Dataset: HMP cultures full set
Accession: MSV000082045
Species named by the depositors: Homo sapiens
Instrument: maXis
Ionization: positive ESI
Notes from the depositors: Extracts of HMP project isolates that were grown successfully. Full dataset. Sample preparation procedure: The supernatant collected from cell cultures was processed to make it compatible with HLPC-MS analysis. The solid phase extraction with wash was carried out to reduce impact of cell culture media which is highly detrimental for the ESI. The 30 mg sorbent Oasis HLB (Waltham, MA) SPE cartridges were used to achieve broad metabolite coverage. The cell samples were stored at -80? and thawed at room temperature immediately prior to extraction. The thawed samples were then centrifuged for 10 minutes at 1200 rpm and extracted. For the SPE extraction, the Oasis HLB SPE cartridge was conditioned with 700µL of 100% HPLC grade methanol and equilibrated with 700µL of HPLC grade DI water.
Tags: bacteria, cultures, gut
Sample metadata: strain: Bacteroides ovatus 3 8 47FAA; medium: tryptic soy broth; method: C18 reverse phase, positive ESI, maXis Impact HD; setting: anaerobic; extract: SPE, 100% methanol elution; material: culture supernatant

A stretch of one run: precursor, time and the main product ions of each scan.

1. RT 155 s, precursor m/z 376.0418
(86.0548 | 68); (120.0226 | 419); (121.0260 | 39); (183.0602 | 29); (217.0294 | 191); (229.0445 | 1000); (230.0471 | 96); (245.0102 | 189); (246.0136 | 26); (376.0419 | 343)

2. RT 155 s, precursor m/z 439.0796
(86.0548 | 443); (116.0140 | 240); (120.0218 | 109); (183.0607 | 499); (211.0420 | 1000); (213.0568 | 166); (229.0442 | 439); (324.0718 | 452); (326.0505 | 506); (439.0792 | 733)

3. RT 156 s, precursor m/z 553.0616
(86.0534 | 46); (155.0418 | 42); (200.0407 | 131); (228.0211 | 67); (229.0416 | 263); (263.0091 | 180); (325.0270 | 46); (326.0468 | 1000); (327.0489 | 167); (360.0141 | 471)

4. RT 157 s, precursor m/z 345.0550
(86.0548 | 241); (110.0178 | 1000); (116.0142 | 449); (165.9800 | 138); (178.0481 | 331); (223.0478 | 515); (229.0444 | 505); (234.0105 | 104); (251.0300 | 741); (252.0316 | 101)

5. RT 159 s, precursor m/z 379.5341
(102.0077 | 519); (118.0320 | 1000); (120.0256 | 743); (143.0520 | 541); (217.0351 | 811); (226.9986 | 564); (244.0164 | 458); (245.0175 | 839); (268.0436 | 597); (344.0241 | 807)

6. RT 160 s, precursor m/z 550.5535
(136.0164 | 255); (155.0140 | 173); (212.9937 | 100); (217.0395 | 127); (230.0138 | 1000); (231.0155 | 117); (235.0422 | 174); (263.0247 | 99); (337.0769 | 128); (365.0598 | 193)

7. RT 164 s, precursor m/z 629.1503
(86.0676 | 286); (127.0434 | 401); (155.0285 | 499); (183.0866 | 557); (217.0600 | 336); (229.0761 | 519); (328.1111 | 1000); (383.0971 | 459); (627.1349 | 437); (629.1512 | 750)

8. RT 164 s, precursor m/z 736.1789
(86.0672 | 82); (116.0307 | 117); (183.0875 | 98); (200.0720 | 83); (213.0513 | 1000); (214.0530 | 104); (217.0591 | 118); (229.0759 | 73); (245.0463 | 86); (360.0691 | 205)

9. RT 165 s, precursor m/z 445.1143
(136.0357 | 1000); (155.0350 | 187); (217.0696 | 232); (229.0879 | 651); (235.0755 | 581); (245.0566 | 219); (263.0629 | 195); (286.0919 | 138); (383.1162 | 587); (399.0854 | 330)

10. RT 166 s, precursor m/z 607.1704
(86.0733 | 121); (136.0392 | 203); (155.0390 | 139); (183.1011 | 124); (185.1143 | 142); (213.1034 | 125); (217.0739 | 141); (230.0516 | 1000); (231.0547 | 111); (365.1190 | 104)

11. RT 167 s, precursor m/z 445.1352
(136.0418 | 1000); (155.0431 | 178); (217.0803 | 261); (229.0989 | 593); (235.0863 | 621); (245.0682 | 212); (263.0755 | 139); (286.1037 | 136); (383.1347 | 509); (399.1050 | 317)

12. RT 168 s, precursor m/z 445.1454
(127.0580 | 164); (136.0452 | 1000); (155.0468 | 244); (217.0855 | 272); (229.1042 | 562); (235.0910 | 502); (245.0728 | 221); (263.0797 | 174); (383.1451 | 573); (399.1126 | 346)

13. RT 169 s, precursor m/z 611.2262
(86.0788 | 107); (120.0571 | 63); (169.0997 | 171); (197.0894 | 200); (245.0646 | 1000); (246.0684 | 108); (296.1381 | 144); (342.1122 | 69); (395.1863 | 88); (583.2084 | 133)

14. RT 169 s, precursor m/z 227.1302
(86.0790 | 642); (87.0818 | 38); (98.0725 | 39); (114.0669 | 161); (154.1270 | 108); (155.1319 | 30); (182.1183 | 174); (183.1190 | 47); (199.1424 | 135); (227.1299 | 1000)

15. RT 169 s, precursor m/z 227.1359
(86.0811 | 593); (114.0712 | 140); (154.1309 | 68); (171.0890 | 30); (181.0653 | 30); (181.1451 | 29); (182.1211 | 173); (183.1234 | 57); (199.1456 | 119); (227.1353 | 1000)

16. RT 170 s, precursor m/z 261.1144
(86.0812 | 188); (105.0515 | 57); (114.0232 | 54); (114.0720 | 52); (120.0595 | 1000); (121.0622 | 130); (188.1100 | 169); (216.0993 | 101); (233.1231 | 228); (261.1142 | 805)

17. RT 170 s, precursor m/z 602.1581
(116.0501 | 429); (120.0599 | 223); (167.0519 | 329); (217.0951 | 710); (245.0828 | 533); (340.0736 | 832); (360.1288 | 1000); (361.1308 | 276); (459.1260 | 477); (487.1171 | 237)

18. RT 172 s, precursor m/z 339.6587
(86.0858 | 177); (116.0553 | 726); (117.0580 | 55); (185.0829 | 232); (194.0949 | 60); (195.0659 | 76); (212.0910 | 1000); (213.0943 | 179); (223.0566 | 113); (325.1609 | 224)

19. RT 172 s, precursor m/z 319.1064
(118.0284 | 70); (160.0345 | 481); (178.0427 | 628); (187.0404 | 69); (188.0253 | 151); (205.0514 | 262); (206.0341 | 254); (273.1060 | 1000); (274.1085 | 191); (319.1061 | 384)

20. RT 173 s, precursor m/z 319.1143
(86.0893 | 56); (160.0375 | 357); (178.0471 | 560); (187.0435 | 70); (188.0312 | 121); (205.0546 | 82); (206.0409 | 147); (273.1138 | 1000); (274.1110 | 70); (319.1133 | 351)

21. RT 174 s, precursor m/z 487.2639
(105.0639 | 114); (132.0730 | 620); (188.1325 | 714); (215.1261 | 1000); (216.1302 | 141); (229.1194 | 228); (245.1514 | 284); (273.1439 | 535); (374.1855 | 430); (487.2624 | 666)

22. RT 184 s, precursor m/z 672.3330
(183.1492 | 442); (211.1439 | 640); (234.0505 | 475); (252.0611 | 368); (319.1391 | 635); (326.2065 | 1000); (327.2106 | 219); (347.1342 | 438); (444.1866 | 527); (557.2715 | 243)

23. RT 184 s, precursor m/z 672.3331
(183.1485 | 424); (211.1439 | 696); (234.0498 | 352); (252.0610 | 404); (319.1399 | 623); (326.2070 | 1000); (327.2083 | 203); (347.1336 | 372); (444.1874 | 460); (557.2711 | 207)

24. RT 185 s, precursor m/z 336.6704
(86.0947 | 180); (116.0690 | 1000); (146.0330 | 262); (189.0819 | 74); (221.1273 | 91); (231.1244 | 477); (232.1292 | 94); (234.0477 | 224); (259.1199 | 174); (319.1400 | 334)

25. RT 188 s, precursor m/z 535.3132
(180.1019 | 425); (182.1169 | 148); (194.1170 | 204); (196.1705 | 103); (237.1978 | 154); (265.1916 | 418); (293.1857 | 1000); (294.1903 | 152); (321.1794 | 204); (535.3131 | 136)

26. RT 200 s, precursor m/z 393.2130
(86.0953 | 479); (146.0400 | 340); (200.1299 | 455); (209.1049 | 321); (229.1572 | 1000); (230.1601 | 311); (234.0534 | 364); (319.1386 | 479); (328.1674 | 340); (347.1379 | 718)

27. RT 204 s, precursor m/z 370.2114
(86.0960 | 153); (160.0506 | 327); (178.0612 | 343); (188.0452 | 275); (206.0536 | 195); (229.1546 | 635); (273.1357 | 1000); (274.1371 | 194); (301.1287 | 606); (302.1294 | 158)

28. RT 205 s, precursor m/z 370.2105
(86.0962 | 163); (160.0503 | 232); (178.0611 | 341); (183.1490 | 139); (188.0462 | 184); (206.0558 | 152); (229.1546 | 631); (273.1353 | 1000); (274.1382 | 144); (301.1297 | 744)

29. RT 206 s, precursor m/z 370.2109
(160.0499 | 224); (178.0609 | 301); (183.1504 | 154); (188.0452 | 249); (206.0561 | 226); (229.1550 | 787); (273.1356 | 1000); (274.1385 | 242); (301.1320 | 569); (302.1333 | 164)

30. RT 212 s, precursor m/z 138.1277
(95.0872 | 177); (96.0797 | 238); (97.0921 | 95); (99.9490 | 156); (105.0697 | 156); (121.0549 | 102); (121.0745 | 139); (121.0931 | 133); (122.0831 | 109); (138.1295 | 1000)

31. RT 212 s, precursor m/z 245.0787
(97.0619 | 202); (102.0203 | 226); (118.0873 | 242); (120.0818 | 1000); (130.0685 | 194); (131.0466 | 258); (154.0707 | 299); (177.8684 | 250); (221.1089 | 226); (245.0783 | 573)

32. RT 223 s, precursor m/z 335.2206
(130.0486 | 77); (171.1068 | 70); (174.1264 | 52); (189.0730 | 95); (289.2399 | 75); (291.1551 | 54); (294.9563 | 56); (311.0913 | 56); (333.2018 | 106); (335.2181 | 1000)

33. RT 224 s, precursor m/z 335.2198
(86.0993 | 58); (154.0878 | 70); (167.0847 | 70); (200.0403 | 73); (201.1213 | 87); (212.1503 | 70); (292.1372 | 63); (317.1530 | 68); (331.8669 | 63); (335.2181 | 1000)

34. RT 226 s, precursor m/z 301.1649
(82.9793 | 84); (98.0590 | 104); (110.0716 | 91); (113.0591 | 1000); (114.0621 | 87); (120.1068 | 94); (168.9766 | 100); (177.0068 | 104); (202.0677 | 113); (283.1768 | 87)

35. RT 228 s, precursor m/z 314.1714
(81.0265 | 134); (86.0611 | 167); (87.0939 | 130); (137.1152 | 204); (138.0316 | 130); (188.0694 | 347); (194.1019 | 134); (202.0484 | 162); (225.1114 | 162); (314.1674 | 1000)

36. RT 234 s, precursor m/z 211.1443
(86.0960 | 305); (98.0611 | 100); (114.0894 | 55); (123.0792 | 49); (127.0850 | 34); (154.0729 | 123); (164.1445 | 36); (183.1503 | 87); (194.1135 | 36); (211.1454 | 1000)

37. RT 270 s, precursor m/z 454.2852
(164.1291 | 17); (179.0380 | 11); (244.0842 | 57); (255.1897 | 15); (255.2323 | 1000); (256.2375 | 146); (257.2306 | 14); (367.1663 | 12); (374.3304 | 74); (454.2852 | 462)

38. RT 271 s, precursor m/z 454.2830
(200.0644 | 18); (244.9784 | 19); (255.2326 | 1000); (256.2372 | 242); (269.1606 | 19); (345.6776 | 20); (374.3297 | 81); (375.3306 | 31); (381.1779 | 25); (454.2838 | 342)

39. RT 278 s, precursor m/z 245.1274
(86.1011 | 158); (120.0803 | 340); (149.0386 | 130); (154.0707 | 283); (162.9586 | 101); (172.1138 | 174); (197.0051 | 186); (198.1104 | 170); (208.1775 | 97); (245.1253 | 1000)

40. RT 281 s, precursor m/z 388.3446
(88.0734 | 73); (132.1032 | 190); (133.0666 | 66); (140.9869 | 47); (150.1154 | 71); (249.1850 | 60); (255.2376 | 53); (283.2674 | 206); (284.2634 | 52); (388.3443 | 1000)

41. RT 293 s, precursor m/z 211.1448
(86.0965 | 106); (98.0611 | 147); (114.0882 | 55); (154.0643 | 46); (155.1131 | 43); (155.1572 | 46); (167.1447 | 34); (183.1454 | 47); (194.1163 | 46); (211.1454 | 1000)

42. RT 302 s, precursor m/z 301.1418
(98.9698 | 125); (130.0510 | 144); (138.9084 | 130); (156.0863 | 163); (255.0898 | 135); (258.2563 | 135); (284.1056 | 192); (285.2038 | 149); (295.0808 | 159); (301.1415 | 1000)

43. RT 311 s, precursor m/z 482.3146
(164.1331 | 13); (200.0636 | 16); (244.0826 | 32); (283.2071 | 14); (283.2625 | 1000); (284.2664 | 169); (285.2699 | 34); (402.3570 | 76); (403.3645 | 22); (482.3172 | 501)

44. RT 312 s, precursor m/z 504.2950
(95.0880 | 33); (102.0914 | 300); (146.9658 | 33); (283.2628 | 940); (284.2666 | 213); (316.1877 | 34); (380.3181 | 35); (444.1129 | 37); (501.2729 | 34); (504.2985 | 1000)

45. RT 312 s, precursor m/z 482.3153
(95.0858 | 16); (109.1013 | 11); (244.0857 | 42); (246.0852 | 19); (283.2633 | 1000); (284.2667 | 167); (285.2707 | 26); (402.3561 | 64); (403.3591 | 10); (482.3141 | 447)

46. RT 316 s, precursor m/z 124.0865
(108.9556 | 69); (124.0862 | 1000)

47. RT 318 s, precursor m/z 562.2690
(217.1230 | 21); (244.0842 | 73); (283.2632 | 1000); (284.2658 | 207); (285.2693 | 63); (324.0348 | 20); (482.3142 | 323); (483.3111 | 53); (484.3134 | 25); (562.2706 | 142)

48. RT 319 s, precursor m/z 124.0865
(106.0758 | 44); (106.0872 | 55); (108.0678 | 100); (113.9673 | 50); (114.9564 | 72); (119.0179 | 64); (122.0789 | 75); (124.0842 | 1000)

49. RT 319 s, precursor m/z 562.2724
(244.0852 | 31); (281.3174 | 32); (283.2645 | 1000); (284.2688 | 316); (402.3575 | 37); (482.3141 | 386); (483.3187 | 78); (484.3063 | 32); (559.3004 | 33); (562.2775 | 115)

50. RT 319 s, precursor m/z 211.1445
(86.0975 | 186); (98.0600 | 222); (100.0410 | 54); (125.0669 | 56); (133.9784 | 54); (138.1287 | 199); (143.0904 | 52); (154.0673 | 56); (183.1512 | 123); (211.1457 | 1000)

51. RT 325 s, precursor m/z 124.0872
(105.0354 | 110); (108.0469 | 55); (111.0286 | 73); (116.9291 | 52); (124.0849 | 1000)

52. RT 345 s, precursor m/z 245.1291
(81.0357 | 157); (98.0630 | 419); (120.0790 | 558); (154.0753 | 300); (181.1004 | 124); (199.1575 | 134); (212.1463 | 124); (218.1048 | 157); (221.1497 | 152); (245.1305 | 1000)

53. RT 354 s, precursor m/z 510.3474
(97.1048 | 14); (117.0891 | 15); (191.8913 | 19); (239.1099 | 18); (244.0866 | 70); (311.2964 | 1000); (312.2958 | 172); (313.3007 | 15); (430.3991 | 46); (510.3471 | 480)

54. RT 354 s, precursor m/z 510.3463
(87.0440 | 17); (120.1005 | 19); (164.1268 | 24); (200.0640 | 17); (244.0822 | 64); (311.2342 | 24); (311.2945 | 1000); (312.2983 | 187); (430.3886 | 68); (510.3454 | 516)

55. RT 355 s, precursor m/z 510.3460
(244.0852 | 86); (245.1310 | 27); (306.1001 | 22); (311.2450 | 33); (311.2956 | 1000); (312.2959 | 307); (313.2985 | 30); (430.3915 | 70); (431.3842 | 47); (510.3475 | 427)

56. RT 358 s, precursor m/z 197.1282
(80.9496 | 85); (100.0774 | 124); (115.9516 | 82); (142.9619 | 97); (151.0544 | 88); (151.0781 | 91); (154.0727 | 175); (154.9745 | 76); (169.1329 | 266); (197.1305 | 1000)

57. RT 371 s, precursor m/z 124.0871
(79.0529 | 92); (84.9604 | 59); (107.0592 | 247); (114.9635 | 92); (115.9620 | 55); (116.9725 | 78); (124.0886 | 1000)

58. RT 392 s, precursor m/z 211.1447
(86.0960 | 279); (98.0511 | 55); (150.1072 | 55); (154.0928 | 53); (155.0814 | 25); (161.0714 | 51); (166.0304 | 46); (182.0949 | 42); (183.1545 | 143); (211.1453 | 1000)

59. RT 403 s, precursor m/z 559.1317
(120.0810 | 100); (149.1375 | 79); (225.0464 | 120); (283.8759 | 62); (285.0043 | 81); (287.0075 | 66); (301.0629 | 77); (357.0710 | 79); (485.2443 | 62); (559.1346 | 1000)

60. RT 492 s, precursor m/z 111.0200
(78.9984 | 130); (84.9932 | 84); (85.9939 | 58); (88.0051 | 723); (89.0028 | 174); (97.0092 | 1000); (98.0067 | 224); (98.9966 | 58); (106.0130 | 190); (111.0182 | 98)

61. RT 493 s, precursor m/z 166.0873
(83.0617 | 144); (95.8886 | 63); (104.0580 | 78); (120.0817 | 1000); (121.0866 | 72); (122.0713 | 93); (124.0696 | 72); (124.0849 | 186); (139.1208 | 102); (148.0895 | 87)

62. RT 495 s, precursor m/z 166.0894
(107.0482 | 111); (111.0626 | 108); (120.0807 | 1000); (121.0857 | 82); (124.0855 | 303); (125.0855 | 189); (126.1008 | 71); (131.0482 | 50); (147.0858 | 50); (149.0816 | 68)

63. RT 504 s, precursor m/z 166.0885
(84.0631 | 57); (120.0808 | 1000); (121.0572 | 89); (121.0849 | 131); (122.0736 | 57); (124.0861 | 257); (125.0802 | 107); (139.1305 | 63); (149.0518 | 83); (150.0680 | 76)

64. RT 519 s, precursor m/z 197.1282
(79.0210 | 67); (98.0602 | 208); (136.1041 | 77); (147.1116 | 54); (155.0796 | 117); (163.0797 | 67); (169.1317 | 101); (178.0912 | 87); (197.1300 | 1000)

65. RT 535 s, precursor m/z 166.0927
(103.0502 | 112); (107.0413 | 94); (110.0711 | 135); (120.0805 | 1000); (122.1042 | 259); (123.0978 | 141); (124.0861 | 423); (125.0617 | 129); (125.0852 | 112); (148.0759 | 118)

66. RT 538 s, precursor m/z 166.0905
(83.0589 | 159); (103.0511 | 104); (115.9647 | 86); (120.0789 | 1000); (124.0513 | 111); (124.0865 | 280); (125.0750 | 142); (125.1043 | 111); (148.0898 | 135); (150.0974 | 131)

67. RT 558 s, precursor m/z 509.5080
(226.2160 | 136); (253.2629 | 320); (254.2500 | 1000); (255.2507 | 116); (271.2769 | 438); (281.2971 | 263); (282.2799 | 779); (283.2842 | 210); (299.3072 | 482); (509.5091 | 509)

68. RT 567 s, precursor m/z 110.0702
(79.0005 | 105); (79.9973 | 178); (83.9965 | 156); (88.0038 | 777); (97.0104 | 146); (98.0014 | 86); (100.0151 | 178); (110.0719 | 1000)

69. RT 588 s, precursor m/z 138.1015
(79.0214 | 98); (80.9467 | 64); (94.0636 | 88); (96.0807 | 162); (97.0733 | 81); (110.0810 | 125); (111.0566 | 54); (122.0165 | 67); (138.1037 | 1000)

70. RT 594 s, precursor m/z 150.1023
(80.9481 | 85); (108.0542 | 64); (108.9030 | 64); (109.0656 | 141); (109.0817 | 113); (110.0658 | 99); (111.0962 | 102); (124.0837 | 145); (133.0795 | 78); (150.1036 | 1000)

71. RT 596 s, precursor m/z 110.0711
(106.0132 | 39); (110.0708 | 1000)

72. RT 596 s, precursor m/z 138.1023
(83.0651 | 95); (98.0686 | 141); (107.0470 | 78); (121.0808 | 59); (138.0997 | 1000)

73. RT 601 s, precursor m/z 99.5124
(77.9988 | 42); (78.9984 | 345); (79.9961 | 77); (83.9949 | 106); (87.0043 | 195); (88.0043 | 1000); (89.0012 | 200); (93.0020 | 143); (97.0098 | 735); (98.0030 | 259)

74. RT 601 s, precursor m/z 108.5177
(77.9986 | 619); (79.0002 | 80); (82.9966 | 202); (86.0072 | 206); (87.0042 | 1000); (87.1065 | 49); (88.0077 | 74); (95.0114 | 67); (96.0091 | 345); (96.9977 | 48)

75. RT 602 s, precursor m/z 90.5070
(77.9991 | 236); (78.9992 | 359); (79.9982 | 31); (82.9970 | 60); (83.9966 | 62); (87.0040 | 568); (88.0044 | 1000); (89.0022 | 137)
